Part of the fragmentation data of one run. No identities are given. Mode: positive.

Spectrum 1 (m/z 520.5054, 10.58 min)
283.269 = 5; 282.265 = 18; 265.258 = 19; 264.253 = 100; 252.251 = 10.

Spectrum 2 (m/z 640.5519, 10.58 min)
640.550 = 100; 638.535 = 35; 298.195 = 3; 297.193 = 16; 295.178 = 7; 195.154 = 4; 177.141 = 3; 144.075 = 3; 95.053 = 3; 84.995 = 16.

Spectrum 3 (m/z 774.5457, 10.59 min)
774.550 = 55; 772.577 = 100; 771.572 = 16; 732.505 = 23; 731.502 = 51; 634.525 = 12; 633.523 = 17; 163.984 = 32; 120.937 = 14; 104.076 = 20.

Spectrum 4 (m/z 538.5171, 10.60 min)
283.268 = 4; 282.265 = 16; 265.257 = 22; 264.253 = 100; 252.252 = 11.

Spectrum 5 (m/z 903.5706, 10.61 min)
903.570 = 100; 886.563 = 20; 885.557 = 27; 626.268 = 46; 625.266 = 99; 607.257 = 18; 565.244 = 25; 539.260 = 13; 538.255 = 38; 537.247 = 16.

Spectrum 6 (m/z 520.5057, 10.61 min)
518.455 = 5; 517.351 = 5; 500.473 = 6; 283.271 = 5; 282.263 = 23; 265.255 = 23; 264.253 = 100; 253.257 = 5; 252.253 = 13; 121.072 = 7.

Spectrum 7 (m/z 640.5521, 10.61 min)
640.552 = 100; 638.535 = 40; 298.196 = 6; 297.192 = 22; 295.178 = 9; 195.155 = 6; 177.142 = 5; 144.076 = 5; 97.069 = 4; 84.994 = 16.

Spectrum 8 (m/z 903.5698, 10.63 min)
903.569 = 89; 886.561 = 20; 885.559 = 24; 626.269 = 41; 625.266 = 100; 607.253 = 19; 566.246 = 14; 565.245 = 33; 538.254 = 41; 537.248 = 21.

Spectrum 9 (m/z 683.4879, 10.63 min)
683.488 = 100; 681.531 = 25; 680.526 = 50; 616.527 = 11; 424.279 = 15; 400.246 = 26; 399.243 = 82; 383.250 = 19; 360.276 = 8; 339.220 = 9.

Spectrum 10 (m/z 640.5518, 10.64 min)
640.550 = 100; 638.536 = 37; 298.198 = 4; 297.191 = 18; 295.177 = 5; 285.264 = 4; 195.153 = 7; 177.143 = 4; 95.052 = 4; 84.994 = 15.

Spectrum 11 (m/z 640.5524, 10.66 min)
640.551 = 100; 638.536 = 29; 385.221 = 3; 325.201 = 4; 298.197 = 5; 297.194 = 22; 295.176 = 6; 177.141 = 9; 144.075 = 4; 84.994 = 18.

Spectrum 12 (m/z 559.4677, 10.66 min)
559.468 = 100; 557.453 = 88; 556.450 = 4; 301.201 = 4; 196.074 = 9.

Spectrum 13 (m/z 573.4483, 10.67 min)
573.447 = 100; 571.434 = 81; 570.526 = 6; 570.474 = 5; 515.433 = 7; 514.432 = 9; 513.424 = 33; 315.184 = 5; 159.092 = 7; 147.089 = 5.

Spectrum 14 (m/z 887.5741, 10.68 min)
887.573 = 56; 869.564 = 10; 610.273 = 39; 609.270 = 97; 608.263 = 29; 592.263 = 42; 591.260 = 100; 559.232 = 9; 549.247 = 16; 531.237 = 11.

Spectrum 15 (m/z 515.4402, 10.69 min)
515.439 = 100; 513.424 = 56; 512.508 = 3; 512.410 = 6; 321.229 = 4; 283.248 = 7; 256.250 = 9; 185.113 = 3; 123.054 = 4; 93.037 = 3.

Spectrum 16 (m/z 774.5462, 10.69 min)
774.548 = 52; 772.576 = 100; 771.567 = 27; 732.504 = 27; 731.501 = 53; 633.525 = 21; 463.216 = 13; 163.984 = 29; 120.938 = 18; 104.076 = 17.

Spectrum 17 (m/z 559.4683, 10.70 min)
559.469 = 100; 557.453 = 31; 556.525 = 1; 556.455 = 2; 435.351 = 1; 433.351 = 2; 303.277 = 2; 302.274 = 3; 196.073 = 1.

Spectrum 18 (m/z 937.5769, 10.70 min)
661.281 = 9; 660.274 = 39; 659.272 = 100; 628.249 = 28; 627.245 = 65; 599.249 = 26; 523.235 = 8; 493.210 = 19; 492.208 = 65; 432.188 = 10.

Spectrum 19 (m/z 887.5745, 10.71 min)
887.574 = 22; 610.274 = 19; 609.270 = 50; 608.262 = 14; 593.266 = 10; 592.263 = 38; 591.259 = 100; 559.232 = 10; 549.247 = 8; 531.235 = 12.

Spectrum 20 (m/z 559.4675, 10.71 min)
559.467 = 100; 557.524 = 2; 557.453 = 45; 557.307 = 2; 430.338 = 3; 302.273 = 6; 301.199 = 2; 171.094 = 2.

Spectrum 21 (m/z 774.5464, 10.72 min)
774.551 = 70; 772.575 = 100; 771.567 = 27; 732.502 = 32; 731.500 = 67; 633.521 = 23; 307.287 = 14; 163.984 = 42; 120.937 = 19; 104.075 = 23.

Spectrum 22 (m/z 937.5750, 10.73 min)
660.277 = 42; 659.273 = 100; 628.252 = 23; 627.247 = 59; 600.254 = 10; 599.251 = 24; 493.211 = 19; 492.209 = 57; 432.186 = 9; 404.186 = 9.

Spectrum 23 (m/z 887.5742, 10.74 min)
887.574 = 26; 869.567 = 9; 610.274 = 18; 609.271 = 49; 608.263 = 15; 593.264 = 10; 592.262 = 42; 591.259 = 100; 549.244 = 7; 531.233 = 9.

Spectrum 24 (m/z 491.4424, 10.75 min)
254.205 = 17; 253.199 = 100; 235.189 = 42; 217.175 = 14; 179.122 = 11; 165.103 = 42; 113.067 = 58; 107.055 = 14; 85.068 = 10; 81.036 = 10.

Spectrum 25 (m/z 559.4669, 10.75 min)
559.467 = 100; 557.452 = 96; 556.526 = 4; 556.448 = 4; 302.270 = 6; 182.056 = 4.

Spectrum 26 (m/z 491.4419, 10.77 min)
254.203 = 13; 253.199 = 100; 235.188 = 46; 217.176 = 17; 165.103 = 51; 141.100 = 10; 113.066 = 61; 107.054 = 11; 95.053 = 12; 85.068 = 20.

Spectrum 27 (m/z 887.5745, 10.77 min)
887.574 = 28; 869.562 = 11; 610.273 = 17; 609.270 = 48; 608.263 = 14; 593.265 = 8; 592.262 = 42; 591.259 = 100; 559.231 = 9; 531.238 = 11.

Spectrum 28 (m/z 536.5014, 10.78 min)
534.478 = 15; 533.455 = 15; 282.265 = 27; 264.252 = 16; 254.207 = 12; 253.200 = 100; 217.177 = 15; 165.101 = 17; 113.065 = 31; 107.055 = 16.

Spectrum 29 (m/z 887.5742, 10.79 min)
887.573 = 25; 885.558 = 8; 869.562 = 10; 610.273 = 18; 609.270 = 47; 608.262 = 14; 593.265 = 9; 592.262 = 40; 591.259 = 100; 531.236 = 11.

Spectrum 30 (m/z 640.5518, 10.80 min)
640.550 = 100; 638.535 = 24; 298.197 = 4; 297.193 = 18; 295.177 = 4; 285.267 = 3; 267.252 = 3; 195.153 = 5; 177.140 = 4; 84.994 = 16.

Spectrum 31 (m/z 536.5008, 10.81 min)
534.520 = 18; 534.460 = 54; 533.449 = 97; 363.167 = 20; 310.300 = 21; 282.265 = 100; 281.281 = 17; 264.253 = 48; 253.201 = 41; 235.189 = 34.

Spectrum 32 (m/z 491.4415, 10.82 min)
253.200 = 29; 249.168 = 10; 236.190 = 15; 235.188 = 100; 179.120 = 9; 165.104 = 38; 151.086 = 14; 147.090 = 7; 113.066 = 11; 81.034 = 10.

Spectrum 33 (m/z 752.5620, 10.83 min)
749.582 = 9; 611.538 = 10; 393.288 = 9; 392.284 = 37; 362.267 = 29; 361.264 = 100; 307.286 = 17; 294.302 = 10; 203.158 = 8; 119.056 = 9.

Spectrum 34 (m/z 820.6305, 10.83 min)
820.632 = 100; 818.611 = 3; 817.606 = 2; 760.536 = 1; 759.529 = 2; 640.574 = 1; 635.535 = 1; 333.159 = 1; 329.154 = 1; 184.052 = 2.

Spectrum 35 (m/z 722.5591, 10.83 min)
722.558 = 100; 720.583 = 4; 719.566 = 4; 685.434 = 2; 466.308 = 2; 369.344 = 3; 317.160 = 4; 184.049 = 3; 132.073 = 11; 104.076 = 23.

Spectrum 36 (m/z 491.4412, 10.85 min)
253.200 = 19; 236.191 = 22; 235.188 = 100; 179.120 = 7; 166.106 = 5; 165.103 = 27; 151.086 = 13; 133.074 = 6; 95.053 = 6; 81.035 = 7.

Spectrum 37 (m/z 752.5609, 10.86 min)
752.560 = 9; 749.564 = 18; 611.534 = 7; 392.283 = 23; 362.268 = 22; 361.263 = 100; 307.288 = 16; 294.301 = 13; 269.211 = 8; 203.160 = 11.

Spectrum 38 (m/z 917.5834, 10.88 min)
917.584 = 61; 830.573 = 10; 641.277 = 6; 640.285 = 21; 639.282 = 52; 638.273 = 7; 561.207 = 7; 553.271 = 14; 552.268 = 52; 551.263 = 100.

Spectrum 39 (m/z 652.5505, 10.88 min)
652.549 = 100; 650.535 = 91; 586.509 = 9; 339.240 = 5; 157.024 = 8; 144.077 = 10; 121.072 = 7; 109.070 = 5; 107.053 = 5; 84.994 = 16.

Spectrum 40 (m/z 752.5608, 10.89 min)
750.583 = 10; 749.587 = 22; 611.537 = 9; 392.288 = 26; 362.265 = 32; 361.263 = 100; 307.286 = 7; 294.302 = 8; 269.215 = 8; 203.160 = 15.

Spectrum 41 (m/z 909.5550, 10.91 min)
909.555 = 90; 633.259 = 9; 632.256 = 41; 631.254 = 100; 613.241 = 24; 587.263 = 17; 581.216 = 16; 555.238 = 19; 538.225 = 11; 537.224 = 26.

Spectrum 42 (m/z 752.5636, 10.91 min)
750.576 = 14; 749.590 = 18; 392.281 = 19; 362.268 = 27; 361.264 = 100; 307.288 = 13; 294.303 = 9; 203.159 = 11; 147.093 = 7; 95.055 = 8.

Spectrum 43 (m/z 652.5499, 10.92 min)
652.551 = 100; 650.536 = 87; 649.566 = 5; 590.442 = 5; 513.424 = 5; 394.276 = 5; 339.243 = 8; 144.076 = 13; 121.071 = 5; 84.995 = 20.

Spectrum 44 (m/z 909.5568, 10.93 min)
909.557 = 86; 633.257 = 10; 632.256 = 45; 631.253 = 100; 613.242 = 18; 587.261 = 18; 581.215 = 17; 555.234 = 25; 538.231 = 12; 537.224 = 30.

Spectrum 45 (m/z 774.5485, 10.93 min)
772.577 = 100; 771.591 = 14; 732.503 = 24; 731.501 = 47; 633.521 = 17; 463.220 = 12; 163.985 = 35; 132.074 = 10; 120.938 = 15; 104.076 = 20.

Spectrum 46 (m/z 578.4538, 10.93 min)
578.453 = 60; 210.092 = 4; 197.077 = 8; 196.074 = 100.

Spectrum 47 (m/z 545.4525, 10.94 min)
545.453 = 100; 543.427 = 7; 543.310 = 3; 490.450 = 3; 483.237 = 3; 378.298 = 5; 377.295 = 10; 262.237 = 4; 165.069 = 3; 149.074 = 3.

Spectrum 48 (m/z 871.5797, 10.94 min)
871.579 = 100; 869.656 = 31; 869.553 = 14; 868.646 = 12; 594.279 = 34; 593.276 = 77; 592.273 = 26; 591.263 = 13; 533.256 = 16; 104.076 = 19.

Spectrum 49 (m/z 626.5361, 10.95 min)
626.537 = 100; 624.527 = 5; 624.030 = 3; 623.035 = 10; 312.213 = 4; 311.210 = 15; 257.230 = 4; 209.173 = 3; 99.013 = 9; 84.994 = 13.

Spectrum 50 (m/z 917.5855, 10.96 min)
917.585 = 100; 886.561 = 29; 885.559 = 43; 640.286 = 29; 639.282 = 76; 607.252 = 29; 580.266 = 22; 579.259 = 39; 565.247 = 13; 552.273 = 15.

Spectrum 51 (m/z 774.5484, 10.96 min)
772.576 = 100; 771.596 = 12; 732.505 = 21; 731.502 = 45; 633.523 = 15; 463.213 = 10; 163.985 = 27; 132.075 = 15; 120.938 = 13; 104.076 = 31.

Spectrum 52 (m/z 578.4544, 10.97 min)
578.455 = 52; 575.431 = 7; 575.373 = 8; 436.405 = 5; 323.185 = 11; 294.226 = 8; 276.217 = 9; 197.076 = 5; 196.074 = 100; 168.153 = 5.

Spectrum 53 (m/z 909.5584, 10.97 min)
909.556 = 83; 633.260 = 10; 632.256 = 45; 631.255 = 100; 613.240 = 21; 587.265 = 16; 582.221 = 10; 581.219 = 15; 555.234 = 12; 537.225 = 22.

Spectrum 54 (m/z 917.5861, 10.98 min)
917.587 = 100; 886.561 = 31; 885.560 = 51; 640.286 = 29; 639.283 = 74; 607.254 = 32; 580.264 = 21; 579.260 = 43; 565.243 = 15; 552.271 = 17.

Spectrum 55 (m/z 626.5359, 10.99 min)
626.536 = 100; 624.526 = 4; 624.037 = 3; 623.032 = 7; 311.209 = 15; 257.233 = 3; 239.216 = 3; 144.077 = 4; 99.013 = 7; 84.994 = 22.

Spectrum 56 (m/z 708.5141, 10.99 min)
665.465 = 10; 664.459 = 44; 663.456 = 83; 608.393 = 43; 607.391 = 100; 552.330 = 40; 551.328 = 94; 496.267 = 28; 495.262 = 81; 439.201 = 14.

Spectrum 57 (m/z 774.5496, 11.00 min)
772.576 = 100; 771.615 = 10; 771.568 = 12; 732.504 = 23; 731.501 = 35; 633.524 = 13; 463.218 = 12; 163.985 = 25; 132.074 = 13; 104.075 = 29.

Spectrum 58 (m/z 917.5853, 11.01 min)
917.585 = 100; 886.562 = 23; 885.558 = 40; 640.284 = 32; 639.281 = 75; 607.253 = 27; 580.263 = 20; 579.259 = 41; 565.242 = 13; 552.269 = 14.

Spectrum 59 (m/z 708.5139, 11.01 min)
664.458 = 38; 663.454 = 72; 609.397 = 10; 608.394 = 43; 607.391 = 100; 552.330 = 38; 551.327 = 98; 496.265 = 27; 495.263 = 86; 439.198 = 12.

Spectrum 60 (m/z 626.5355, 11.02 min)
626.535 = 100; 624.519 = 4; 623.030 = 8; 311.211 = 14; 257.236 = 4; 239.219 = 4; 209.170 = 4; 144.076 = 5; 99.012 = 5; 84.995 = 16.

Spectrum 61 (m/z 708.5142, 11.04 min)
664.458 = 37; 663.454 = 73; 609.398 = 8; 608.393 = 41; 607.390 = 94; 552.330 = 39; 551.326 = 100; 496.266 = 33; 495.263 = 90; 439.198 = 16.

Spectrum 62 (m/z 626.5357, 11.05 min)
626.535 = 100; 624.512 = 4; 624.031 = 3; 623.033 = 8; 370.286 = 3; 312.213 = 4; 311.209 = 16; 239.218 = 4; 99.013 = 7; 84.994 = 16.

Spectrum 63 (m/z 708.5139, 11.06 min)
664.457 = 37; 663.454 = 76; 609.398 = 13; 608.393 = 39; 607.389 = 100; 552.329 = 40; 551.326 = 96; 496.264 = 27; 495.263 = 89; 439.199 = 21.

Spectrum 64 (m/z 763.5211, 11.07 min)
763.521 = 6; 761.603 = 25; 760.590 = 36; 759.590 = 7; 383.359 = 7; 378.225 = 6; 119.054 = 5; 102.095 = 14; 102.043 = 7; 101.039 = 100.

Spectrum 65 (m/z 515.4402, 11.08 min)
515.441 = 100; 513.425 = 19; 513.310 = 2; 512.499 = 1; 257.251 = 3; 256.249 = 1; 147.052 = 2; 137.069 = 2; 133.070 = 1; 123.052 = 2.

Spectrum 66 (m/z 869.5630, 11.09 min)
869.562 = 100; 867.658 = 18; 593.271 = 7; 592.263 = 21; 591.259 = 53.

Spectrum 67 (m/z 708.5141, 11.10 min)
664.461 = 36; 663.455 = 66; 639.497 = 22; 608.392 = 30; 607.390 = 95; 552.330 = 43; 551.325 = 100; 496.269 = 19; 495.261 = 61; 439.198 = 15.

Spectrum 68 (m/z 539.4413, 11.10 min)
539.440 = 56; 537.614 = 7; 537.530 = 4; 536.610 = 13; 299.291 = 24; 283.267 = 18; 282.266 = 100; 281.281 = 18.

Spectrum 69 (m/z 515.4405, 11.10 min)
515.440 = 100; 513.494 = 3; 513.425 = 14; 512.503 = 2; 283.249 = 4; 179.044 = 2.

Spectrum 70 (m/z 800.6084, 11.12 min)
800.608 = 100; 798.590 = 8; 798.536 = 3; 797.633 = 3; 797.532 = 8; 738.502 = 2; 184.051 = 8; 132.074 = 5; 105.078 = 3; 104.076 = 13.

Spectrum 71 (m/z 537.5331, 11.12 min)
299.291 = 19; 283.268 = 20; 282.265 = 100; 281.281 = 16.

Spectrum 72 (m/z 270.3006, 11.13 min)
270.300 = 100; 227.240 = 4; 226.233 = 14; 199.081 = 2; 187.206 = 4; 186.200 = 21; 184.185 = 6; 148.060 = 2; 102.096 = 3; 85.069 = 2.

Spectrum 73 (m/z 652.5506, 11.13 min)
652.552 = 100; 650.535 = 63; 649.477 = 5; 590.452 = 5; 339.242 = 16; 157.023 = 5; 149.106 = 5; 144.074 = 7; 109.070 = 7; 84.994 = 25.

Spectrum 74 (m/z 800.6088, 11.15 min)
800.606 = 100; 798.591 = 7; 797.607 = 2; 797.532 = 4; 472.358 = 1; 184.052 = 6; 178.086 = 2; 132.074 = 11; 104.076 = 15; 86.064 = 1.

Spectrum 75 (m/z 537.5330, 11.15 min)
300.297 = 5; 299.292 = 16; 283.269 = 19; 282.265 = 100; 281.282 = 16.

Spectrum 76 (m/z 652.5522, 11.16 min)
652.553 = 100; 650.536 = 57; 339.241 = 12; 237.204 = 5; 217.176 = 4; 189.144 = 4; 157.027 = 5; 149.107 = 4; 144.076 = 7; 84.994 = 23.

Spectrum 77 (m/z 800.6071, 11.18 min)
800.608 = 100; 798.587 = 5; 797.589 = 2; 237.053 = 1; 184.052 = 4; 178.084 = 2; 156.077 = 1; 132.074 = 6; 105.077 = 1; 104.076 = 16.

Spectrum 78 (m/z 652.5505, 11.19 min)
652.550 = 100; 650.536 = 57; 394.287 = 5; 339.243 = 20; 165.140 = 4; 144.077 = 6; 135.089 = 4; 95.053 = 4; 84.994 = 28; 81.036 = 4.

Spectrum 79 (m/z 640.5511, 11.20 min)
640.551 = 100; 638.537 = 19; 298.194 = 5; 297.192 = 22; 285.265 = 3; 195.154 = 6; 177.140 = 5; 144.076 = 4; 95.054 = 3; 84.995 = 16.

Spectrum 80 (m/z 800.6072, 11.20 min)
800.606 = 100; 798.603 = 5; 797.620 = 2; 797.536 = 2; 544.354 = 1; 184.051 = 4; 178.086 = 3; 132.075 = 6; 105.079 = 1; 104.076 = 18.

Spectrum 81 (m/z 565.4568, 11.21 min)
565.457 = 100; 563.449 = 6; 563.369 = 3; 310.298 = 5; 309.205 = 11; 307.193 = 3; 282.265 = 4; 253.198 = 3; 147.091 = 4; 109.071 = 3.

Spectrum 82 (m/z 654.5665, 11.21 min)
654.566 = 100; 652.550 = 98; 651.538 = 14; 339.242 = 15; 144.075 = 6; 84.994 = 21.

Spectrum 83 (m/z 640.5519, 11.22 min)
640.551 = 100; 638.534 = 20; 298.196 = 5; 297.192 = 23; 285.266 = 4; 267.254 = 5; 195.154 = 6; 177.141 = 7; 144.075 = 4; 84.994 = 18.

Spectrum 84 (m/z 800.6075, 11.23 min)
800.606 = 100; 798.593 = 4; 797.617 = 2; 797.559 = 2; 738.502 = 1; 490.365 = 1; 184.051 = 5; 178.085 = 2; 132.074 = 8; 104.076 = 17.

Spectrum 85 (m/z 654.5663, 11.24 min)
654.566 = 100; 652.552 = 89; 651.538 = 12; 589.478 = 7; 339.241 = 17; 237.205 = 5; 165.141 = 4; 144.074 = 5; 95.053 = 4; 84.995 = 27.

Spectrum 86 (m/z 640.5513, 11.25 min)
640.551 = 100; 638.535 = 21; 297.193 = 24; 295.178 = 4; 267.252 = 3; 195.155 = 6; 177.141 = 6; 144.074 = 4; 95.054 = 3; 84.994 = 22.

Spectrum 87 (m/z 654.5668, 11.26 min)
654.566 = 100; 652.552 = 89; 651.537 = 20; 589.476 = 5; 340.245 = 4; 339.243 = 16; 257.232 = 4; 207.154 = 5; 144.075 = 6; 84.995 = 25.

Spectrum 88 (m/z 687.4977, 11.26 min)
687.498 = 100; 685.515 = 6; 685.436 = 59; 684.596 = 12; 280.112 = 16; 279.105 = 99; 161.106 = 5; 149.107 = 6.

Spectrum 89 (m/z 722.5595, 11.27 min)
722.558 = 100; 720.600 = 4; 719.594 = 7; 686.448 = 4; 685.437 = 10; 551.330 = 2; 319.178 = 3; 178.087 = 3; 132.074 = 10; 104.077 = 31.

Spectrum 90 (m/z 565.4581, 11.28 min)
565.457 = 100; 563.451 = 2; 309.208 = 3; 282.265 = 3; 265.255 = 4; 264.253 = 15; 252.251 = 2; 149.106 = 1; 107.054 = 2; 93.037 = 2.

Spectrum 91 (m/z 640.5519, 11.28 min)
640.551 = 100; 638.535 = 16; 298.198 = 4; 297.193 = 22; 285.264 = 3; 267.252 = 3; 195.152 = 5; 177.140 = 5; 144.075 = 4; 84.994 = 12.

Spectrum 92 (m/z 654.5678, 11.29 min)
654.566 = 100; 652.551 = 82; 651.538 = 14; 588.531 = 6; 340.244 = 3; 339.243 = 14; 237.205 = 4; 144.076 = 5; 84.994 = 17.

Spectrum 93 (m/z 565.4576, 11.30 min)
565.457 = 100; 563.442 = 3; 309.207 = 5; 307.190 = 2; 282.264 = 6; 265.258 = 6; 264.253 = 35; 252.251 = 4; 135.089 = 2; 121.071 = 3.

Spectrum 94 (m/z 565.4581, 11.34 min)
565.457 = 100; 563.441 = 60; 563.372 = 5; 562.495 = 4; 309.205 = 18; 307.189 = 14; 282.263 = 9; 265.254 = 5; 264.252 = 23; 161.111 = 4.

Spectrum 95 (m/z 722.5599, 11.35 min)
722.558 = 100; 720.577 = 3; 719.593 = 5; 686.441 = 3; 685.437 = 6; 319.177 = 7; 184.055 = 3; 132.074 = 8; 105.080 = 3; 104.075 = 20.

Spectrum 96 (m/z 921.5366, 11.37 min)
921.535 = 12; 903.526 = 14; 645.231 = 21; 644.235 = 21; 643.231 = 56; 642.226 = 10; 628.222 = 15; 627.223 = 37; 626.225 = 41; 625.221 = 100.

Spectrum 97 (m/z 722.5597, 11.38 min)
722.558 = 100; 720.599 = 5; 720.574 = 4; 719.569 = 9; 686.435 = 3; 685.439 = 11; 319.177 = 4; 132.075 = 12; 105.079 = 3; 104.076 = 16.

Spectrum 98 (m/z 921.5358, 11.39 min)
921.533 = 11; 904.526 = 8; 903.525 = 11; 645.231 = 12; 644.234 = 17; 643.231 = 41; 628.221 = 11; 627.220 = 37; 626.224 = 40; 625.221 = 100.

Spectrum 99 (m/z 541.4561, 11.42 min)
541.456 = 100; 539.325 = 1; 538.610 = 2; 538.513 = 1; 311.283 = 1; 283.263 = 2; 195.075 = 1; 179.082 = 1; 179.049 = 1; 151.088 = 1.

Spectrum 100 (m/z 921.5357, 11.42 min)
645.229 = 16; 644.233 = 18; 643.233 = 40; 642.225 = 12; 628.222 = 11; 627.220 = 36; 626.225 = 42; 625.221 = 100; 622.268 = 10; 621.275 = 12.

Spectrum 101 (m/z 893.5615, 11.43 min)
893.560 = 29; 763.515 = 4; 616.261 = 10; 615.256 = 20; 541.243 = 9; 540.242 = 38; 539.239 = 100.

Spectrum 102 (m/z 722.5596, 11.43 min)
722.558 = 100; 720.568 = 4; 719.579 = 7; 719.543 = 7; 686.442 = 3; 685.438 = 7; 337.156 = 3; 178.084 = 4; 132.075 = 6; 104.076 = 22.

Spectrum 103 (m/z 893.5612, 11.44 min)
893.561 = 33; 616.261 = 8; 615.256 = 23; 614.249 = 4; 541.243 = 7; 540.242 = 36; 539.239 = 100.

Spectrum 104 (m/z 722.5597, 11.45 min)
722.558 = 100; 720.549 = 7; 719.542 = 11; 686.445 = 2; 685.433 = 5; 463.293 = 2; 360.309 = 2; 341.201 = 3; 132.075 = 7; 104.076 = 19.

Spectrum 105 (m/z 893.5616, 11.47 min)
893.560 = 28; 616.261 = 9; 615.256 = 21; 541.244 = 6; 540.242 = 34; 539.239 = 100.

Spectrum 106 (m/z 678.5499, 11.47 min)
678.550 = 100; 676.552 = 8; 615.551 = 10; 614.547 = 22; 541.461 = 4; 423.303 = 14; 422.299 = 49; 359.302 = 4; 358.296 = 19; 84.993 = 3.

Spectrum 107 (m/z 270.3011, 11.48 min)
270.300 = 100; 268.247 = 3; 254.229 = 2; 227.238 = 2; 226.235 = 16; 187.204 = 3; 186.200 = 29; 102.096 = 4; 100.044 = 2; 97.069 = 5.

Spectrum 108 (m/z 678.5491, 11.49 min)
678.548 = 100; 676.548 = 6; 675.525 = 3; 615.551 = 12; 614.547 = 29; 424.295 = 3; 423.304 = 16; 422.300 = 63; 359.300 = 5; 358.300 = 20.

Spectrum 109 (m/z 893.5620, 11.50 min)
893.561 = 30; 616.261 = 9; 615.255 = 20; 541.245 = 8; 540.242 = 36; 539.240 = 100.

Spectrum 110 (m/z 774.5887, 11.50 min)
774.593 = 100; 772.577 = 70; 732.505 = 8; 731.501 = 18; 633.526 = 9; 196.073 = 8; 163.986 = 8; 132.075 = 12; 120.937 = 8; 104.076 = 35.

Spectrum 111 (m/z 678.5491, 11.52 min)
678.549 = 100; 676.548 = 7; 615.551 = 12; 614.547 = 26; 424.301 = 4; 423.303 = 16; 422.299 = 58; 360.314 = 4; 359.303 = 5; 358.298 = 20.

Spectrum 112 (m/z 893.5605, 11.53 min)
893.560 = 28; 616.261 = 10; 615.258 = 23; 541.245 = 7; 540.243 = 41; 539.239 = 100.

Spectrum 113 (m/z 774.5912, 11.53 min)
774.596 = 100; 772.575 = 79; 771.616 = 9; 732.504 = 8; 731.503 = 24; 633.522 = 6; 196.074 = 14; 163.983 = 15; 132.074 = 16; 104.076 = 27.

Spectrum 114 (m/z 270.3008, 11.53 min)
270.300 = 100; 268.250 = 3; 227.233 = 2; 226.234 = 22; 204.041 = 2; 187.204 = 7; 186.201 = 40; 184.187 = 2; 102.095 = 4; 83.055 = 5.

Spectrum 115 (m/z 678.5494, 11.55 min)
678.549 = 100; 676.549 = 7; 617.475 = 7; 615.553 = 12; 614.548 = 26; 424.293 = 5; 423.303 = 17; 422.298 = 48; 359.307 = 5; 358.297 = 19.

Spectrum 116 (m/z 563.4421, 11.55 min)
563.441 = 100; 561.492 = 9; 561.394 = 3; 560.509 = 13; 309.204 = 3; 308.192 = 3; 307.193 = 9; 304.248 = 8; 133.075 = 3; 121.071 = 4.

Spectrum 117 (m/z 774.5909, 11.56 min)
774.596 = 100; 772.575 = 75; 732.505 = 12; 731.502 = 19; 633.523 = 9; 490.346 = 8; 196.073 = 15; 163.984 = 15; 132.074 = 10; 104.076 = 24.

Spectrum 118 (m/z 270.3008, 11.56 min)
270.299 = 100; 268.247 = 3; 254.234 = 2; 230.122 = 2; 227.238 = 3; 226.236 = 19; 187.203 = 4; 186.199 = 28; 121.075 = 3; 102.097 = 4.

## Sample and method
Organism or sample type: Sarcophyton glaucum
MS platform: maXis
Preparation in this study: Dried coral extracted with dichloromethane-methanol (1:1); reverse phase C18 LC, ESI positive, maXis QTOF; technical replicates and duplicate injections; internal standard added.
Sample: method: C18 reverse phase, ESI positive, maXis; extract: dichloromethane-methanol (1:1); material: soft coral crude extract; latitude and longitude as deposited: 7.27 N, 134.53 E; strain: S. glaucum clade D; setting: Short Drop-Off
Title: Sarcophyton coral samples from Palau
Accession: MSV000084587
